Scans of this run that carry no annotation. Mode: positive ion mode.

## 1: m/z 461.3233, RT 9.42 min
* 91.051=1279
* 109.061=1024
* 132.109=1221
* 146.056=1318
* 146.097=1536
* 149.089=1142
* 149.111=1004
* 154.099=1122
* 162.132=1063
* 184.072=1024
* 192.105=925
* 193.192=1083
* 205.161=886
* 218.120=925
* 238.123=964
* 271.237=1063
* 282.278=945
* 299.213=1201
* 341.185=1004
* 347.296=1299
* 357.971=945
* 391.797=964
* 445.388=1024
* 447.299=964
* 447.438=984
* 459.288=925
* 459.333=1181
* 461.326=10000

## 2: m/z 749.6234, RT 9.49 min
* 89.061=412
* 138.063=373
* 177.160=395
* 184.074=10000
* 185.077=1229
* 186.074=506
* 186.097=378
* 204.082=367
* 227.203=367
* 253.072=417
* 264.269=578
* 282.285=462
* 291.224=378
* 306.280=467
* 337.270=528
* 390.312=367
* 494.551=423
* 603.523=512
* 604.539=2397
* 605.472=389
* 605.541=1891
* 605.645=417
* 606.548=695
* 607.554=495
* 609.523=634
* 648.627=367
* 732.549=378
* 749.626=734

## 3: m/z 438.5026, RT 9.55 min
* 88.043=792
* 132.078=598
* 135.078=637
* 155.110=540
* 187.112=647
* 191.013=637
* 193.195=492
* 214.248=589
* 217.150=521
* 246.156=502
* 251.187=492
* 257.228=647
* 270.310=608
* 273.207=685
* 282.325=560
* 285.259=801
* 291.134=637
* 295.269=579
* 303.319=647
* 326.308=1004
* 352.351=782
* 382.967=598
* 389.362=608
* 391.280=734
* 422.435=618
* 425.205=569
* 436.390=792
* 438.504=10000

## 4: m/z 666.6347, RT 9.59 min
* 133.101=578
* 150.134=608
* 151.108=578
* 157.144=618
* 165.160=638
* 204.085=628
* 248.243=608
* 249.162=578
* 252.269=1964
* 263.269=598
* 264.269=10000
* 265.269=2573
* 267.192=638
* 282.280=1087
* 283.272=837
* 284.265=708
* 353.244=588
* 384.380=1097
* 520.514=837
* 587.364=628
* 595.412=588
* 613.563=598
* 626.551=618
* 630.607=718
* 631.623=728
* 632.531=578
* 648.619=997
* 664.691=588

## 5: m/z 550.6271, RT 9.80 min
* 97.100=1389
* 100.073=1096
* 122.066=1526
* 135.116=1370
* 153.128=1506
* 173.154=1311
* 209.187=1116
* 222.096=1135
* 254.288=1781
* 264.267=1292
* 270.282=2074
* 298.266=1155
* 299.359=1311
* 308.210=1350
* 309.286=1389
* 311.297=1644
* 318.322=1252
* 391.428=1272
* 411.382=1506
* 476.826=1213
* 479.325=1311
* 491.359=1213
* 492.532=1506
* 510.566=1742
* 533.532=1116
* 534.588=1233
* 534.620=1213
* 550.632=10000

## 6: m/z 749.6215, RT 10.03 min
* 81.071=216
* 83.086=316
* 94.070=216
* 95.085=333
* 107.092=226
* 125.001=220
* 133.110=223
* 139.111=216
* 182.161=223
* 184.073=10000
* 185.077=532
* 186.081=278
* 250.189=223
* 268.268=226
* 341.300=250
* 494.567=254
* 495.380=237
* 523.594=370
* 603.547=244
* 604.542=1794
* 605.544=1266
* 606.549=370
* 606.636=244
* 609.522=367
* 709.427=233
* 746.578=233
* 747.559=501
* 749.623=508

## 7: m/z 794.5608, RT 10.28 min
* 98.980=1133
* 184.073=7817
* 185.078=1252
* 199.167=1285
* 255.237=1066
* 386.281=1151
* 408.345=1066
* 533.444=1066
* 605.552=1185
* 606.543=1404
* 651.535=10000
* 652.540=6499
* 653.553=7769
* 726.557=1337
* 733.534=1185
* 734.567=1743
* 735.466=1285
* 735.569=2098
* 737.448=1523
* 738.454=1489
* 758.564=2488
* 759.557=1844
* 780.553=2318
* 781.566=1658
* 786.650=1100
* 790.624=1354
* 791.635=1404
* 792.562=3267

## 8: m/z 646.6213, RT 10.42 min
* 117.073=1339
* 132.103=1364
* 155.080=1316
* 207.150=1578
* 237.229=1675
* 252.267=2225
* 262.251=3396
* 264.270=10000
* 265.272=2177
* 266.283=1388
* 280.260=1459
* 282.280=5288
* 295.273=1388
* 311.822=1339
* 314.291=1316
* 332.303=1555
* 424.005=1436
* 529.402=1316
* 580.587=1292
* 584.454=1483
* 604.538=2034
* 611.572=1555
* 626.557=1388
* 636.017=1459
* 643.644=2273
* 644.497=1722
* 644.606=1890
* 646.627=4976

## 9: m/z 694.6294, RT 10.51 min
* 99.043=1520
* 125.133=1171
* 127.039=1273
* 138.056=1171
* 143.080=1129
* 184.076=1129
* 187.104=1417
* 194.168=1643
* 201.129=1171
* 213.116=1334
* 227.203=1212
* 247.168=1417
* 250.174=1109
* 264.302=1602
* 293.295=1704
* 295.106=1232
* 317.208=1520
* 349.195=1334
* 353.327=1294
* 439.510=1212
* 517.279=1437
* 651.611=1109
* 652.591=1129
* 661.569=1232
* 675.508=1088
* 692.498=1541
* 692.608=2197
* 694.627=10000

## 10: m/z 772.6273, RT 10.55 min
* 146.980=790
* 166.089=338
* 181.848=329
* 184.074=10000
* 185.076=837
* 252.268=598
* 264.268=1923
* 265.250=427
* 282.281=555
* 313.272=376
* 332.296=457
* 562.556=410
* 564.558=432
* 574.558=816
* 592.561=799
* 593.566=461
* 594.564=329
* 598.487=410
* 601.515=333
* 628.532=1226
* 629.550=1239
* 630.553=739
* 711.524=632
* 754.624=333
* 760.595=350
* 761.595=342
* 768.984=346
* 770.598=338

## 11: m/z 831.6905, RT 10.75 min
* 86.095=1006
* 99.913=517
* 104.105=402
* 117.092=424
* 184.074=10000
* 185.077=2026
* 186.077=718
* 238.138=410
* 275.193=410
* 282.281=417
* 293.219=438
* 327.173=410
* 348.263=524
* 349.147=402
* 365.890=431
* 591.364=481
* 625.523=948
* 647.507=869
* 649.508=618
* 652.626=646
* 670.629=568
* 671.634=489
* 675.435=410
* 689.649=632
* 771.482=417
* 772.500=553
* 773.490=524
* 831.689=1027

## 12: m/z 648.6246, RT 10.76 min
* 111.052=347
* 170.101=374
* 247.245=705
* 248.237=337
* 250.251=347
* 252.269=1639
* 264.269=10000
* 265.269=1202
* 280.273=331
* 282.241=358
* 282.277=540
* 283.272=379
* 291.157=331
* 292.301=625
* 319.222=326
* 441.289=347
* 494.416=352
* 501.424=331
* 616.600=406
* 628.486=459
* 632.633=812
* 633.631=390
* 634.614=497
* 645.463=449
* 645.508=347
* 645.591=662
* 646.550=540
* 646.626=1180

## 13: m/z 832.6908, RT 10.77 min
* 98.988=448
* 146.981=873
* 181.111=460
* 183.993=442
* 184.074=10000
* 184.124=483
* 185.077=820
* 186.075=378
* 186.112=384
* 227.197=361
* 282.274=436
* 312.103=396
* 356.165=384
* 415.331=378
* 647.496=448
* 647.599=355
* 648.510=494
* 652.636=715
* 670.631=1245
* 687.620=396
* 689.651=494
* 690.720=361
* 771.486=960
* 772.654=372
* 773.504=564
* 776.586=396
* 828.626=378
* 829.694=425

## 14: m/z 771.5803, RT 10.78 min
* 107.935=617
* 169.038=645
* 184.074=10000
* 185.074=617
* 207.156=607
* 227.251=712
* 239.239=607
* 264.275=996
* 409.281=655
* 498.882=617
* 505.341=617
* 576.587=626
* 627.534=1527
* 627.627=816
* 629.548=2932
* 630.550=1851
* 631.557=702
* 723.489=645
* 754.607=664
* 756.545=787
* 757.639=626
* 758.564=1356
* 760.589=1091
* 761.585=987
* 768.571=645
* 769.540=787
* 769.578=778
* 771.585=930

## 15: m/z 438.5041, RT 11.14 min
* 59.898=662
* 90.050=738
* 105.071=967
* 131.161=865
* 133.101=865
* 137.133=712
* 147.040=738
* 172.166=942
* 191.188=776
* 193.059=865
* 194.155=827
* 197.071=764
* 200.202=840
* 201.121=725
* 214.251=764
* 231.097=649
* 256.257=699
* 268.302=942
* 270.279=751
* 272.306=636
* 305.253=1069
* 323.116=649
* 341.328=674
* 364.288=751
* 405.382=662
* 406.227=674
* 420.651=649
* 438.502=10000

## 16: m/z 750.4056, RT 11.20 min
* 95.093=584
* 109.099=584
* 121.097=621
* 127.109=584
* 184.074=10000
* 186.078=612
* 211.147=584
* 247.202=853
* 264.267=1001
* 280.235=806
* 291.234=797
* 408.308=760
* 523.715=565
* 605.610=565
* 606.544=1242
* 607.568=806
* 609.490=723
* 614.575=658
* 709.384=4329
* 710.385=3113
* 711.382=2549
* 711.463=658
* 712.382=621
* 713.392=871
* 747.600=881
* 747.705=704
* 748.561=714
* 748.607=769

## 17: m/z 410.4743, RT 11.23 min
* 86.095=1345
* 95.083=1390
* 121.062=1390
* 121.103=1144
* 124.998=1436
* 129.066=1278
* 135.120=1367
* 145.099=1233
* 147.086=1345
* 158.150=1144
* 160.138=1300
* 173.026=1166
* 179.803=1503
* 184.074=3296
* 187.020=1323
* 197.149=1390
* 214.255=1458
* 229.221=1525
* 242.292=1436
* 269.208=1345
* 280.298=1906
* 310.346=1547
* 326.322=1144
* 357.306=1233
* 366.374=1144
* 395.366=1592
* 408.350=2310
* 410.472=10000

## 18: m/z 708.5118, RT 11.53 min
* 123.118=1093
* 172.075=1205
* 177.100=1093
* 184.074=2805
* 188.120=1205
* 264.266=1187
* 371.773=1356
* 384.969=1149
* 482.249=1356
* 482.529=1205
* 495.264=3560
* 496.273=2788
* 497.270=1281
* 549.368=1168
* 551.330=10000
* 552.333=4370
* 553.330=1224
* 566.551=1074
* 607.390=9888
* 607.477=1714
* 608.392=2788
* 618.518=1318
* 663.454=7568
* 664.453=5049
* 665.461=2354
* 665.517=1111
* 687.610=1149
* 705.791=2203

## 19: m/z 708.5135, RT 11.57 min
* 89.063=501
* 125.009=488
* 132.108=431
* 184.072=1281
* 185.076=748
* 187.102=412
* 212.136=418
* 239.165=482
* 439.209=964
* 455.519=418
* 495.265=2593
* 496.276=1344
* 497.272=495
* 551.331=7432
* 552.333=3367
* 553.340=552
* 607.392=10000
* 607.474=672
* 608.394=3494
* 609.398=932
* 635.427=475
* 663.455=7578
* 664.459=5688
* 665.469=850
* 705.585=539
* 706.478=539
* 706.790=431
* 708.520=780

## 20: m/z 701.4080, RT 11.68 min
* 83.084=1262
* 106.063=1100
* 111.120=1426
* 118.066=1202
* 123.119=1059
* 133.103=1262
* 135.120=1262
* 147.122=1161
* 173.156=1344
* 184.074=4888
* 263.236=1161
* 277.280=1181
* 309.292=1100
* 337.269=1242
* 337.296=1141
* 341.312=1100
* 562.525=1283
* 605.546=1161
* 606.564=1630
* 653.529=1161
* 663.457=1752
* 664.453=1447
* 698.475=1181
* 698.676=1792
* 699.366=1202
* 699.487=1447
* 699.621=1344
* 701.406=10000

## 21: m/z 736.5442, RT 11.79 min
* 123.115=915
* 123.153=596
* 124.024=482
* 133.103=475
* 164.001=490
* 184.074=10000
* 185.077=865
* 253.078=418
* 255.061=425
* 337.288=490
* 495.266=390
* 508.873=497
* 549.489=383
* 551.328=1227
* 551.485=404
* 565.574=425
* 591.529=553
* 593.565=440
* 599.511=844
* 607.389=1915
* 608.391=390
* 663.452=1170
* 663.552=425
* 664.456=1156
* 728.992=433
* 734.571=815
* 734.645=440
* 736.554=624

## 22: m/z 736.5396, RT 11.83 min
* 74.100=657
* 106.978=648
* 107.085=787
* 125.002=707
* 184.074=10000
* 186.077=1235
* 227.197=588
* 279.223=697
* 371.906=598
* 440.196=677
* 469.779=627
* 551.325=1614
* 552.330=648
* 553.331=608
* 592.544=657
* 593.525=856
* 599.497=1375
* 605.929=598
* 607.390=2172
* 608.387=1564
* 609.391=916
* 663.453=1902
* 664.449=687
* 672.564=687
* 685.431=618
* 734.471=946
* 734.567=1484
* 736.545=1146

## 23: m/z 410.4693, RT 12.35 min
* 95.085=1039
* 101.073=1162
* 102.089=898
* 116.049=1127
* 124.085=1426
* 125.002=986
* 125.061=916
* 143.099=1074
* 149.038=916
* 151.120=933
* 158.151=1250
* 172.113=968
* 174.802=986
* 184.077=968
* 188.861=1021
* 214.253=986
* 228.234=1127
* 240.262=1057
* 242.180=1109
* 242.251=1144
* 263.230=968
* 272.147=1021
* 296.287=1091
* 319.270=1197
* 359.277=1039
* 365.228=1074
* 408.324=1567
* 410.469=10000

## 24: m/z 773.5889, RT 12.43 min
* 97.071=637
* 98.984=493
* 104.107=515
* 111.120=477
* 133.103=485
* 146.983=538
* 163.118=500
* 169.100=470
* 171.054=470
* 184.074=10000
* 185.076=1311
* 204.191=508
* 295.238=485
* 310.318=523
* 341.306=1023
* 343.251=485
* 385.267=500
* 628.535=2349
* 629.544=2205
* 629.622=538
* 630.548=1447
* 631.547=545
* 632.906=674
* 634.581=614
* 719.459=728
* 770.575=493
* 771.614=644
* 773.578=811

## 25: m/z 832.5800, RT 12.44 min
* 86.099=1229
* 132.105=1353
* 146.983=1844
* 150.100=1127
* 171.137=1292
* 172.148=1209
* 184.075=10000
* 185.078=3525
* 210.104=1127
* 235.169=1127
* 246.208=1332
* 297.253=1229
* 329.124=1107
* 339.292=1250
* 355.062=1209
* 376.285=1147
* 448.400=1414
* 451.465=1086
* 551.502=1495
* 552.488=1168
* 627.541=2213
* 649.514=3811
* 650.523=2377
* 651.505=1824
* 773.501=2111
* 830.565=1127
* 830.702=1311
* 832.576=6211

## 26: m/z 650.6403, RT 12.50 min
* 113.098=731
* 115.043=555
* 132.109=573
* 135.133=573
* 144.112=520
* 175.147=546
* 228.811=546
* 245.227=537
* 252.269=1375
* 253.276=564
* 264.186=520
* 264.268=10000
* 265.271=1604
* 273.178=573
* 280.264=714
* 281.314=546
* 282.281=1841
* 291.228=520
* 408.360=529
* 489.395=529
* 522.560=652
* 593.493=599
* 613.627=555
* 630.603=617
* 632.631=1005
* 646.628=837
* 647.637=784
* 648.433=634

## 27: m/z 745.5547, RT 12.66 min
* 62.091=620
* 115.113=767
* 146.978=710
* 147.960=699
* 165.008=778
* 166.012=620
* 183.969=688
* 184.073=10000
* 185.075=1105
* 237.183=620
* 255.237=654
* 266.277=721
* 306.272=812
* 339.286=834
* 385.271=880
* 411.322=631
* 419.319=665
* 482.522=643
* 503.309=688
* 578.529=767
* 600.501=1376
* 602.509=733
* 603.534=5806
* 604.539=2052
* 605.555=1296
* 661.477=631
* 698.488=970
* 741.534=800

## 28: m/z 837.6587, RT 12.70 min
* 97.098=935
* 146.980=1384
* 160.118=1084
* 173.150=1234
* 177.128=1121
* 184.074=10000
* 185.137=1084
* 207.994=1290
* 213.114=1028
* 239.240=916
* 250.991=916
* 252.126=954
* 263.230=935
* 311.305=1178
* 312.225=954
* 491.282=1047
* 577.514=972
* 601.509=972
* 624.506=991
* 651.533=2131
* 679.515=1047
* 769.592=1084
* 833.567=1776
* 834.367=1271
* 834.583=2019
* 835.533=1047
* 835.676=916
* 837.655=7103

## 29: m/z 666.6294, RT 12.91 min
* 105.067=1157
* 138.042=1316
* 179.145=903
* 184.071=951
* 196.095=1236
* 197.191=967
* 211.205=1014
* 227.199=1030
* 231.205=951
* 252.263=1220
* 264.268=10000
* 266.300=1378
* 272.256=919
* 282.100=983
* 282.275=967
* 283.267=1584
* 295.153=919
* 301.290=1125
* 309.279=1236
* 311.290=5688
* 312.304=1521
* 331.256=1062
* 351.312=1014
* 482.524=919
* 509.272=1125
* 562.514=919
* 648.631=1300
* 664.616=1473

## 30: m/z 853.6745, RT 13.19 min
* 146.986=1544
* 184.075=10000
* 253.214=1205
* 260.150=1187
* 270.848=1318
* 283.018=1864
* 284.001=1187
* 300.005=1356
* 330.215=1130
* 575.505=3521
* 577.513=3296
* 578.522=1694
* 599.490=2524
* 668.597=1356
* 670.614=1187
* 723.486=1375
* 724.492=1526
* 782.564=7554
* 783.572=6724
* 784.488=1412
* 792.583=1412
* 793.634=1224
* 794.592=5405
* 795.609=2429
* 796.600=2449
* 823.667=1375
* 851.665=2598
* 853.682=5425

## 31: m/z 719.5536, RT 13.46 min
* 112.986=1470
* 118.012=1349
* 158.072=1326
* 184.072=10000
* 185.070=1494
* 247.167=1398
* 328.981=1349
* 366.145=1277
* 376.930=1373
* 498.859=1277
* 555.464=1470
* 561.534=1470
* 566.382=1277
* 566.542=2241
* 566.973=1422
* 570.068=1831
* 573.376=1445
* 577.171=1735
* 577.518=9399
* 577.581=2627
* 578.521=6460
* 582.537=1445
* 594.787=1494
* 601.276=1470
* 613.776=1615
* 618.131=1301
* 626.004=2241
* 641.159=1277

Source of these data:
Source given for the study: Homo sapiens
Instrument: maXis
Study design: Co-cultures of cystic fibrosis sputum samples with fermented food samples were grown in the WinCF system. Designs include fermented foods alone, sputum alone, sputum with food, and fermented foods at varying pH.
Food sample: FF13
Material: fermented food
Project: CF Sputum vs. Food
MassIVE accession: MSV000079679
